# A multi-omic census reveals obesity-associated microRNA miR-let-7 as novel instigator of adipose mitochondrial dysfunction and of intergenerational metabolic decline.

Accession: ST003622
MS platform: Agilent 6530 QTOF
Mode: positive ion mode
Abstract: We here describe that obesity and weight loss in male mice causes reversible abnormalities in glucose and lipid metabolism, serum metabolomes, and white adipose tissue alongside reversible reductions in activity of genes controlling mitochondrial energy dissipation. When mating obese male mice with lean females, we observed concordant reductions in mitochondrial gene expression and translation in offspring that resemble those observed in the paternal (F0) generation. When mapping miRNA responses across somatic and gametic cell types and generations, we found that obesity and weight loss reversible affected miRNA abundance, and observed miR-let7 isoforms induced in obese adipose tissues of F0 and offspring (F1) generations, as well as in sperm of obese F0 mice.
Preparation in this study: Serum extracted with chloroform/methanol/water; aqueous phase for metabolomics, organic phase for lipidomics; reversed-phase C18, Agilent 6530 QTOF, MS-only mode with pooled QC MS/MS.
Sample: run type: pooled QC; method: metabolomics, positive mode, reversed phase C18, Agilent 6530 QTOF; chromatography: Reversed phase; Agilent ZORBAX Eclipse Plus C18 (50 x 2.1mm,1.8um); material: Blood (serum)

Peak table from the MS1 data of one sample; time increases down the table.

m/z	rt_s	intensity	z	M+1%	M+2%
184.986	278	9.5e2	-	-	-
695.142	278	6.3e2	-	-	-
136.053	279	1.8e3	-	-	-
195.992	279	1.1e3	-	-	-
88.509	279	9.6e2	-	-	-
198.000	279	6.5e2	-	-	-
666.388	280	2.0e3	-	-	-
209.078	280	1.9e3	-	-	-
60.046	280	1.4e3	-	-	-
145.042	280	1.3e3	-	-	-
245.018	280	8.9e2	-	-	-
187.095	280	8.5e2	-	-	-
273.125	280	7.4e2	-	-	-
368.189	280	6.7e2	-	-	-
133.101	280	6.0e2	-	-	-
156.101	280	2.9e3	-	-	-
86.097	280	1.4e3	-	-	-
196.095	280	1.1e3	-	-	-
269.062	280	1.0e3	-	-	-
61.037	280	6.1e2	-	-	-
127.046	280	5.9e2	-	-	-
151.035	280	9.5e2	-	-	-
282.115	280	9.5e2	-	-	-
327.151	280	9.3e2	-	-	-
199.130	280	8.8e2	-	-	-
207.059	281	2.4e3	-	-	-
109.100	281	2.3e3	-	-	-
232.985	281	1.6e3	-	-	-
190.033	281	1.5e3	-	-	-
239.136	281	1.2e3	-	-	-
300.011	281	1.2e3	-	-	-
282.169	281	1.1e3	-	-	-
283.970	281	9.8e2	-	-	-
139.966	281	7.8e2	-	-	-
115.076	281	7.1e2	-	-	-
827.397	281	1.8e3	1	41	-
849.380	281	1.5e3	-	-	-
216.124	281	1.4e3	-	-	-
439.113	281	1.1e3	-	-	-
576.323	281	1.0e3	-	-	-
309.019	281	9.1e2	-	-	-
460.278	281	6.3e2	-	-	-
140.962	281	6.1e2	-	-	-
109.944	281	5.8e2	-	-	-
127.112	281	2.7e3	-	-	-
417.129	281	2.1e3	-	-	-
330.207	281	1.5e3	-	-	-
379.248	282	2.4e3	-	-	-
740.463	282	1.5e3	1	68	-
90.009	282	1.1e3	-	-	-
317.153	282	9.5e2	-	-	-
224.130	282	8.2e2	-	-	-
812.345	282	6.3e2	-	-	-
710.416	282	8.9e2	-	-	-
370.737	282	8.0e2	-	-	-
745.414	282	6.4e2	-	-	-
56.081	282	9.5e2	-	-	-
342.244	282	8.0e2	-	-	-
340.172	282	7.7e2	-	-	-
181.988	282	6.8e2	-	-	-
347.202	283	9.6e2	-	-	-
315.143	283	7.3e2	-	-	-
991.488	283	6.1e2	-	-	-
144.982	283	3.0e3	-	-	-
270.041	283	2.3e3	-	-	-
204.122	283	1.9e3	-	-	-
157.085	283	1.5e3	-	-	-
370.207	283	8.5e2	-	-	-
737.324	283	8.0e2	-	-	-
433.122	283	9.0e2	-	-	-
433.200	283	8.6e2	-	-	-
145.134	283	6.0e2	-	-	-
310.163	284	2.0e3	-	-	-
395.084	284	1.7e3	-	-	-
401.259	284	1.7e3	-	-	-
786.051	284	1.4e3	3	78	-
255.119	284	1.2e3	-	-	-
790.899	284	1.2e3	-	-	-
157.167	284	8.6e2	-	-	-
142.964	284	5.8e2	-	-	-
182.190	284	2.5e3	-	-	-
146.980	284	1.6e3	-	-	-
195.994	284	1.1e3	-	-	-
145.047	284	1.0e3	-	-	-
403.742	284	8.4e2	-	-	-
438.186	284	8.1e2	-	-	-
178.125	284	7.7e2	-	-	-
283.138	284	6.1e2	-	-	-
930.492	284	1.2e3	-	-	-
145.130	284	6.6e2	-	-	-
147.077	285	1.7e3	-	-	-
367.032	285	1.2e3	-	-	-
98.984	285	1.1e3	-	-	-
377.056	285	2.4e3	-	-	-
125.000	285	1.9e3	-	-	-
103.955	285	1.2e3	-	-	-
139.963	287	5.8e2	-	-	-
419.317	290	8.6e2	-	-	-
206.082	291	2.2e3	-	-	-
273.167	291	1.5e3	-	-	-
